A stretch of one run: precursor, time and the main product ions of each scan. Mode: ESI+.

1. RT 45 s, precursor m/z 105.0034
105.003/999
86.993/311
68.983/139
67.718/77

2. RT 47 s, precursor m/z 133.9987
124.015/49
123.014/206
121.016/50
120.020/121
119.019/488
107.001/107
106.004/224
105.003/999
101.009/52
91.024/56
88.991/63
87.994/135
86.993/649
84.960/39
70.980/36
69.983/63
68.983/307

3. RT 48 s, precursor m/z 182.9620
182.963/38
173.979/37
172.978/220
163.994/146
162.994/999
154.967/50
154.010/70
153.009/459
144.983/57
135.999/72
134.999/485
116.988/32
105.034/43
105.003/43
84.081/37

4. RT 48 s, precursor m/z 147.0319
147.032/87
137.047/47
137.030/165
132.998/258
128.019/53
123.014/237
119.037/62
119.019/430
106.004/69
105.004/999
101.071/40
101.009/35
91.024/41
87.994/31
86.993/492
84.960/51
68.983/203

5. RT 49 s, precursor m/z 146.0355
146.037/124
137.029/142
136.052/76
135.050/204
132.998/250
128.019/158
123.014/241
119.019/409
118.041/83
117.040/268
105.004/999
101.009/39
100.025/38
91.024/38
86.993/479
84.960/42
68.983/216

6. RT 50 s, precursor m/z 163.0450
163.045/120
153.006/36
149.029/128
149.011/62
145.035/291
139.027/35
135.050/36
134.996/31
131.019/91
130.016/45
125.961/32
125.011/39
123.945/131
121.035/34
121.016/70
120.981/155
117.040/45
107.001/102
106.004/31
105.935/69
105.004/49
102.970/279
90.948/34
84.960/999
71.930/31
70.066/35
55.935/35

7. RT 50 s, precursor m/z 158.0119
149.066/36
148.027/71
147.014/72
145.034/521
135.050/174
130.017/236
129.020/87
128.019/38
125.011/67
124.015/115
123.014/380
120.032/50
119.019/45
117.040/188
107.001/157
106.004/263
105.003/999
102.022/82
101.025/34
87.994/41
86.993/156
84.960/65

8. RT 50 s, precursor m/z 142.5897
137.029/41
129.020/124
128.019/999
123.014/94
119.019/121
118.035/230
110.009/110
106.004/41
105.003/450
101.025/61
100.025/558
86.993/274
84.960/55
82.014/137
68.983/131

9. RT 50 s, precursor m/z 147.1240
137.047/52
137.029/166
132.998/261
130.086/34
123.014/214
120.020/36
119.037/64
119.019/441
106.004/77
105.003/999
101.071/38
101.009/45
91.024/35
87.994/44
86.993/490
84.081/72
68.983/204

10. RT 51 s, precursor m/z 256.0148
241.999/106
239.113/58
219.985/229
218.983/999
200.972/62

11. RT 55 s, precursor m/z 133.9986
124.015/43
123.014/194
121.016/41
120.020/100
119.019/440
107.001/110
106.004/228
105.003/999
101.009/45
91.024/43
88.991/64
87.994/131
86.993/595
84.960/44
70.980/30
69.983/62
68.983/333

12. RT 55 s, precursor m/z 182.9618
182.962/32
172.978/199
163.994/142
162.994/999
154.967/52
154.010/57
153.009/467
144.983/52
135.999/73
134.999/452
105.034/34
105.004/33

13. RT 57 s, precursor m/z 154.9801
146.030/195
128.019/693
123.014/73
118.035/124
110.071/999
110.009/38
105.004/200
100.025/221
86.993/50

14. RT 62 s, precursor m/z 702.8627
430.913/87
362.926/235
294.939/65
226.951/999
158.964/229
90.977/165

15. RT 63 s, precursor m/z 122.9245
106.004/44
105.003/999
86.993/187
70.066/45

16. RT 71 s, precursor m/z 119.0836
94.991/89
60.077/75
59.074/999
58.066/941

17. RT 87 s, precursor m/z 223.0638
223.063/715
186.216/92
177.055/597
165.054/215
149.961/130
149.023/999
147.982/197
54.967/99

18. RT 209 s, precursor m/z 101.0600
82.019/53
64.924/999
64.921/130
63.074/54

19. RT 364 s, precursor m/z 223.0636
223.063/524
207.032/89
194.162/85
177.055/375
165.055/250
150.026/60
149.023/999
147.982/82
121.065/106
117.104/58
98.074/62
68.020/64

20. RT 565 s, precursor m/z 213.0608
213.060/98
183.982/74
165.972/35
155.987/42
124.015/44
123.014/450
106.004/100
105.003/999
97.101/40
90.948/41
86.993/174
83.086/32
81.070/43
72.938/34
71.930/36
69.070/32
68.983/35
55.935/145

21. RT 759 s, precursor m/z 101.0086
97.630/216
96.435/59
88.877/51
84.783/60
74.699/64
64.908/999
54.987/54

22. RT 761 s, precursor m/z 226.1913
226.191/999
88.040/17
65.009/78
65.005/116
60.056/20

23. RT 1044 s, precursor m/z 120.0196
120.020/56
111.024/77
107.001/170
106.964/110
106.004/291
105.004/999
102.971/83
97.008/72
92.058/95
91.055/774
88.953/399
87.994/96
86.993/243
86.956/67
84.960/142
72.879/44
69.983/53
68.983/64
63.017/47

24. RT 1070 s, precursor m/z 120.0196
120.020/85
107.001/134
106.963/99
106.004/341
105.004/999
92.058/78
91.055/556
88.953/217
87.994/73
86.993/225
84.960/150
68.983/98
55.935/53
54.034/35

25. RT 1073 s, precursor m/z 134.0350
125.011/38
124.015/74
123.014/378
121.017/49
120.981/82
120.020/136
119.019/581
109.035/36
107.001/92
106.004/191
105.004/999
102.971/145
91.024/56
87.994/44
86.993/241
84.960/471
68.983/93

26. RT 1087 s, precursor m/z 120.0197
120.020/87
111.024/54
107.001/109
106.963/49
106.004/308
105.004/999
92.058/55
91.055/570
88.953/300
87.994/74
86.993/243
84.960/121
68.982/74
66.044/147
66.040/132
55.935/46

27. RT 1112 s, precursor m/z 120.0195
120.020/109
111.024/53
109.035/53
107.001/161
106.964/56
106.004/447
105.003/999
92.058/98
91.055/552
91.024/72
88.953/276
87.994/65
86.993/223
86.956/91
84.960/196
69.983/37
68.983/72
60.958/45
60.029/35
55.935/47
54.933/38

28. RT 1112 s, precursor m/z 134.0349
125.011/36
124.015/75
123.014/333
121.017/61
120.981/67
120.020/135
119.019/540
109.035/40
107.001/96
106.004/177
105.004/999
102.971/153
91.024/65
87.994/45
86.993/258
84.960/491
68.983/58

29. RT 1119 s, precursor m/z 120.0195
120.021/77
111.024/44
107.001/186
106.963/114
106.004/315
105.004/999
92.058/53
91.055/452
91.024/42
90.948/49
88.991/34
88.953/296
87.994/55
87.956/34
86.993/221
86.956/53
84.960/166
77.008/40
68.983/59
67.930/46
67.927/45
55.935/59

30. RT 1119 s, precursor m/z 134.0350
125.011/41
124.015/67
123.014/367
121.016/66
120.981/69
120.020/134
119.019/555
109.035/45
107.001/100
106.004/215
105.004/999
102.971/127
91.024/68
87.994/41
86.993/249
84.960/500
77.009/30
68.983/93

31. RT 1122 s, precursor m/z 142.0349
137.029/48
131.974/719
129.020/69
128.019/999
127.034/106
123.014/199
120.981/49
119.019/139
118.035/342
113.964/865
113.019/278
110.009/90
108.959/92
105.003/526
102.971/88
101.026/31
100.025/481
99.003/69
98.960/30
97.101/30
95.086/40
90.948/305
86.993/109
84.960/269
83.086/47
82.014/47
81.070/43
72.938/428
69.070/39
68.983/51
56.943/180
55.935/51
55.055/44

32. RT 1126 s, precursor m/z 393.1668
393.165/999
316.885/52
290.986/51
275.168/58
242.759/59
154.919/51
150.027/79
149.024/195
81.890/55
71.086/58

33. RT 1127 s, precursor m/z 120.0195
120.020/96
111.024/57
107.001/182
106.963/126
106.004/349
105.003/999
92.058/63
91.055/576
91.024/49
88.991/39
88.953/342
87.994/90
87.956/56
86.993/177
86.964/44
86.956/82
84.960/125
77.009/48
69.983/51
68.983/92
60.958/52
56.965/47
55.935/34

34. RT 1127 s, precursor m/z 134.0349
125.011/34
124.015/88
123.014/367
121.016/62
120.981/54
120.020/131
119.019/544
109.035/39
107.001/86
106.004/208
105.003/999
102.970/98
91.024/54
87.994/34
86.993/238
84.960/385
68.983/79

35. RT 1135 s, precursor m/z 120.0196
120.020/84
111.023/85
107.001/155
106.964/45
106.004/299
105.003/999
104.875/36
102.970/33
92.058/68
91.055/387
88.991/41
88.953/336
87.994/60
87.956/38
86.993/215
84.960/126
68.983/61
62.977/31
62.013/32
60.958/46
58.062/39

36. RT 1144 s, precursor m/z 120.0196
120.020/76
107.001/122
106.963/58
106.004/273
105.004/999
102.970/44
92.058/63
91.055/486
88.953/295
87.956/48
86.993/238
86.956/49
84.960/95
84.006/38
82.893/33
68.983/75
55.935/41

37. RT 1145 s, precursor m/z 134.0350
125.011/38
124.015/80
123.014/384
121.017/53
120.981/69
120.020/117
119.019/544
109.035/41
107.001/97
106.004/191
105.004/999
102.971/118
91.024/66
87.994/44
86.993/237
84.960/415
68.983/80

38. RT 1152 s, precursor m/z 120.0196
120.020/82
111.023/50
108.132/37
107.001/155
106.963/100
106.004/349
105.003/999
102.970/43
97.008/52
92.058/54
91.054/570
88.953/315
87.994/59
86.993/247
86.956/68
84.960/233
68.983/64
60.958/44
51.980/34

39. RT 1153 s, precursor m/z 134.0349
125.011/32
124.015/69
123.014/362
121.016/55
120.981/55
120.020/123
119.019/542
107.001/101
106.004/196
105.003/999
102.970/115
91.024/57
87.994/43
86.993/243
84.960/397
68.983/87

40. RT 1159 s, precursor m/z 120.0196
120.020/128
107.001/95
106.964/73
106.004/303
105.003/999
102.971/35
97.008/39
92.058/71
91.055/434
88.953/254
87.994/49
87.956/32
86.993/221
86.964/43
84.960/123
68.983/58
60.958/41

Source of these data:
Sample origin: Pavona decussata
Acquired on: ThermoTM Q-ExactiveTM mass spectrometer
Preparation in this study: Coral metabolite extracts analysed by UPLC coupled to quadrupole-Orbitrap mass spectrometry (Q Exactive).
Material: coral
Project: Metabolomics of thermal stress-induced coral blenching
